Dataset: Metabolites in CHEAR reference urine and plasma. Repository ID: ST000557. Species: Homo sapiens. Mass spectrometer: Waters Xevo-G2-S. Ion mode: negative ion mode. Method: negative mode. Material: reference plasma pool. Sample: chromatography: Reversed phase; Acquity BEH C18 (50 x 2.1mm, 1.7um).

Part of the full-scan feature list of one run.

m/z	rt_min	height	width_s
445.021	0.21	3.0e3	10
759.035	0.21	3.0e3	13
339.017	0.21	2.9e3	8
469.035	0.21	2.6e3	7
481.030	0.21	2.6e3	11
567.024	0.21	2.5e3	11
795.047	0.21	2.5e3	8
427.024	0.21	2.5e3	19
330.987	0.21	2.4e3	11
809.068	0.21	2.4e3	11
214.999	0.21	2.2e3	5
409.010	0.22	4.1e3	5
356.992	0.22	4.1e3	7
417.021	0.22	3.7e3	11
292.992	0.22	3.7e3	11
463.019	0.22	3.3e3	6
497.015	0.22	3.1e3	12
501.033	0.22	3.0e3	10
529.027	0.22	3.0e3	10
553.019	0.22	2.9e3	13
385.007	0.22	2.9e3	10
324.990	0.22	2.8e3	18
515.024	0.22	2.7e3	10
533.050	0.22	2.7e3	7
372.994	0.22	2.7e3	6
783.059	0.22	2.7e3	4
1019.077	0.22	2.4e3	10
238.997	0.22	2.4e3	8
418.989	0.22	2.3e3	11
687.025	0.22	2.3e3	7
333.018	0.22	2.0e3	10
529.009	0.24	3.3e3	25
398.995	0.24	3.1e3	10
481.002	0.24	2.9e3	12
835.048	0.24	2.5e3	12
382.992	0.24	2.5e3	5
364.998	0.24	2.4e3	6
875.052	0.24	2.4e3	19
651.049	0.24	2.0e3	11
228.986	0.26	9.0e3	18
487.020	0.26	5.8e3	9
375.007	0.26	4.8e3	18
423.022	0.26	4.7e3	13
651.032	0.26	4.6e3	4
338.990	0.26	4.6e3	10
621.018	0.26	3.7e3	16
565.024	0.26	3.3e3	16
390.989	0.26	3.1e3	8
416.994	0.26	2.9e3	22
464.995	0.26	2.6e3	16
737.025	0.26	2.2e3	18
1067.065	0.26	2.1e3	8
717.060	0.26	2.0e3	13
537.030	0.28	4.0e3	7
539.017	0.28	4.0e3	8
561.013	0.28	3.8e3	12
287.007	0.28	3.8e3	6
491.013	0.28	3.7e3	6
281.009	0.28	3.6e3	11
503.013	0.28	3.5e3	6
527.010	0.28	3.2e3	19
899.066	0.28	3.2e3	16
545.011	0.28	3.1e3	4
631.025	0.28	3.0e3	23
749.033	0.28	3.0e3	5
679.023	0.28	2.8e3	12
635.020	0.28	2.8e3	7
713.028	0.28	2.4e3	8
911.069	0.28	2.4e3	10
941.055	0.28	2.3e3	14
607.006	0.28	2.1e3	10
541.041	0.28	2.1e3	11
639.010	0.28	2.0e3	10
341.010	0.29	6.5e3	9
350.999	0.29	5.1e3	18
408.997	0.29	4.4e3	7
280.987	0.29	3.5e3	14
334.990	0.29	3.4e3	17
581.048	0.29	3.2e3	10
663.026	0.29	3.1e3	10
376.987	0.29	3.0e3	16
401.014	0.29	2.9e3	20
311.005	0.29	2.9e3	18
645.043	0.29	2.8e3	8
249.004	0.29	2.8e3	21
319.014	0.29	2.7e3	9
549.036	0.29	2.7e3	21
785.051	0.29	2.4e3	4
727.022	0.29	2.3e3	8
387.026	0.29	2.3e3	5
337.030	0.29	2.1e3	14
301.001	0.31	4.9e3	6
419.001	0.31	4.4e3	9
333.001	0.31	4.0e3	13
242.993	0.31	3.8e3	16
421.006	0.31	3.7e3	7
247.008	0.31	3.7e3	10
312.996	0.31	3.6e3	7
601.044	0.31	3.5e3	11
697.049	0.31	3.4e3	10
735.050	0.31	3.2e3	9
789.043	0.31	3.1e3	13
567.043	0.31	3.0e3	7
731.062	0.31	2.9e3	13
177.000	0.31	2.8e3	24
275.000	0.31	2.8e3	8
751.036	0.31	2.7e3	18
581.038	0.31	2.7e3	10
587.036	0.31	2.7e3	11
609.038	0.31	2.6e3	17
807.046	0.31	2.6e3	18
501.002	0.31	2.5e3	11
661.012	0.31	2.5e3	18
745.055	0.31	2.5e3	19
363.019	0.31	2.5e3	11
761.028	0.31	2.5e3	7
667.038	0.31	2.5e3	9
783.044	0.31	2.0e3	20
339.008	0.33	5.3e3	14
355.016	0.33	4.1e3	9
615.036	0.33	3.8e3	16
611.036	0.33	3.8e3	13
376.995	0.33	3.7e3	10
328.995	0.33	3.7e3	16
353.015	0.33	3.5e3	16
283.012	0.33	3.4e3	10
202.999	0.33	3.3e3	10
291.015	0.33	3.3e3	7
575.018	0.33	3.2e3	8
569.013	0.33	3.1e3	7
619.044	0.33	3.0e3	8
547.033	0.33	2.9e3	11
593.007	0.33	2.9e3	12
531.009	0.33	2.9e3	8
585.023	0.33	2.7e3	7
647.052	0.33	2.7e3	17
617.024	0.33	2.6e3	7
551.010	0.33	2.6e3	8
569.044	0.33	2.5e3	19
763.050	0.33	2.1e3	11
250.996	0.35	3.8e3	19
305.006	0.35	3.7e3	7
441.015	0.35	3.6e3	12
306.997	0.35	3.2e3	14
537.007	0.35	3.2e3	22
406.997	0.35	2.9e3	7
519.028	0.35	2.9e3	6
573.019	0.35	2.8e3	5
189.000	0.35	2.5e3	18
411.023	0.35	2.3e3	6
367.003	0.35	2.3e3	7
639.027	0.35	2.2e3	6
957.044	0.35	2.1e3	11
847.058	0.35	2.1e3	11
523.010	0.36	4.5e3	16
383.007	0.36	4.3e3	12
307.010	0.36	4.3e3	17
422.999	0.36	3.9e3	8
479.018	0.36	3.7e3	14
282.984	0.36	3.6e3	8
322.994	0.36	3.5e3	11
653.027	0.36	3.5e3	16
493.006	0.36	3.4e3	13
273.006	0.36	3.2e3	12
713.045	0.36	3.2e3	5
643.049	0.36	3.1e3	24
675.022	0.36	3.0e3	10
400.991	0.36	2.9e3	13
563.001	0.36	2.9e3	8
755.029	0.36	2.8e3	8
665.015	0.36	2.8e3	10
699.042	0.36	2.7e3	19
701.060	0.36	2.6e3	14
645.016	0.36	2.5e3	11
919.043	0.36	2.5e3	7
494.996	0.36	2.3e3	8
649.047	0.36	2.2e3	6
805.052	0.36	2.0e3	9
544.998	0.36	2.0e3	16
338.997	0.38	5.0e3	6
230.990	0.38	4.9e3	13
461.004	0.38	3.9e3	18
357.009	0.38	3.7e3	10
411.005	0.38	3.7e3	11
365.005	0.38	3.7e3	13
354.992	0.38	3.6e3	20
417.010	0.38	3.5e3	7
455.010	0.38	3.5e3	8
571.022	0.38	3.4e3	8
715.020	0.38	3.2e3	18
681.035	0.38	3.2e3	7
633.019	0.38	3.0e3	12
402.993	0.38	2.9e3	17
619.006	0.38	2.9e3	12
771.049	0.38	2.9e3	13
671.020	0.38	2.7e3	8
865.045	0.38	2.7e3	9
241.016	0.38	2.7e3	21
823.037	0.38	2.7e3	16
717.023	0.38	2.6e3	17
